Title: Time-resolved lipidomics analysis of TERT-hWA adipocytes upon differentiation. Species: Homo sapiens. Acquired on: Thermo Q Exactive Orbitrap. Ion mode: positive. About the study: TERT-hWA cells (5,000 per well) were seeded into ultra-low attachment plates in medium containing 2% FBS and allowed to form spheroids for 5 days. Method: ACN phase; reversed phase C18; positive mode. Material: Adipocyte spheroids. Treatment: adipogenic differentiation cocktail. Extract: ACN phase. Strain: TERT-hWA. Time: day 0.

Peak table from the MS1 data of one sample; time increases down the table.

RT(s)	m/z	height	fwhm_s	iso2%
1603	365.3459	4.3e4	18	-
1606	399.2500	6.8e4	569	-
1606	300.1810	6.5e4	341	-
1606	387.1359	5.9e4	98	-
1606	460.3063	5.6e4	34	-
1609	538.8005	6.2e4	116	-
1609	367.2102	6.1e4	127	-
1609	332.8402	5.6e4	42	-
1611	295.2270	1.1e5	722	-
1611	306.1914	8.5e4	738	-
1611	389.3465	7.9e4	820	-
1611	341.0939	7.5e4	449	-
1611	832.2417	6.6e4	526	-
1611	300.2537	5.9e4	58	-
1611	306.2427	5.3e4	13	-
1611	688.5217	5.2e4	26	-
1611	408.3324	4.9e4	42	-
1614	270.2795	1.1e5	1039	-
1614	400.8281	8.2e4	794	-
1614	292.1758	5.3e4	13	-
1614	279.1944	5.2e4	69	-
1619	433.3318	1.2e5	587	-
1619	317.3054	1.0e5	732	-
1619	538.1641	8.9e4	383	-
1619	563.3707	7.2e4	354	-
1619	405.2642	5.7e4	92	-
1619	305.1721	5.5e4	69	-
1619	307.1894	4.7e4	32	-
1622	267.2686	6.2e4	143	-
1622	384.3473	5.8e4	63	-
1622	688.2009	5.5e4	19	-
1622	322.2956	5.2e4	90	-
1622	266.2329	4.5e4	32	-
1624	527.4357	1.3e5	1151	-
1624	553.1985	7.6e4	1108	-
1624	360.2378	6.0e4	103	-
1624	307.3040	5.6e4	69	-
1624	364.1752	5.0e4	71	-
1627	330.1701	8.9e4	693	-
1627	392.2288	7.7e4	438	-
1627	391.2583	6.8e4	438	-
1627	256.1549	5.0e4	29	-
1630	252.9976	1.6e5	632	-
1630	546.3437	1.5e5	512	-
1630	284.2668	1.2e5	1111	-
1630	594.6025	6.6e4	127	-
1630	305.2455	6.5e4	69	-
1630	400.8846	5.5e4	61	-
1630	364.3056	4.8e4	29	-
1630	277.9106	4.7e4	53	-
1632	256.2638	1.4e5	743	-
1632	303.2897	9.8e4	632	-
1632	381.3413	7.3e4	169	-
1632	284.2223	5.5e4	50	-
1632	409.9179	5.0e4	26	-
1632	389.2689	4.9e4	21	-
1635	289.9319	1.4e5	309	-
1635	255.1959	1.4e5	900	-
1635	251.2006	1.3e5	605	-
1635	301.9883	5.9e4	61	-
1635	369.2972	4.7e4	11	-
1638	333.3001	1.1e5	828	-
1638	409.3726	8.9e4	911	-
1638	774.2741	7.0e4	293	-
1638	258.2068	6.3e4	185	-
1638	585.4499	6.3e4	48	-
1640	584.4741	1.6e5	991	-
1640	302.1591	6.1e4	95	-
1640	628.1938	5.8e4	121	-
1640	286.2744	5.6e4	45	-
1640	430.1261	4.8e4	19	-
1643	279.1802	7.1e4	539	-
1643	328.2485	7.1e4	623	-
1643	319.2846	6.2e4	245	-
1643	476.4191	6.1e4	90	-
1643	290.2772	5.2e4	29	-
1643	336.2383	4.9e4	56	-
1646	265.1801	1.3e5	592	-
1646	276.1809	8.1e4	528	-
1646	666.6880	6.5e4	58	-
1648	644.4954	1.1e5	836	-
1648	464.2935	8.1e4	563	-
1648	320.2435	8.1e4	499	-
1648	332.8972	6.9e4	282	-
1648	560.4238	6.4e4	124	-
1648	585.4771	5.9e4	106	-
1651	765.5786	1.6e5	510	-
1651	346.0319	5.5e4	19	-
1654	281.1653	1.3e5	563	-
1654	362.2167	1.3e5	804	-
1654	288.1808	1.3e5	1122	-
1654	290.9526	6.3e4	121	-
1656	299.2584	9.1e4	730	-
1656	311.2948	6.0e4	121	-
1659	295.1900	7.6e4	499	-
1659	267.2320	7.3e4	415	-
1659	374.2176	5.4e4	24	-
1659	323.1825	5.3e4	45	-
1659	418.2442	4.8e4	40	-
1661	380.2799	1.4e5	486	-
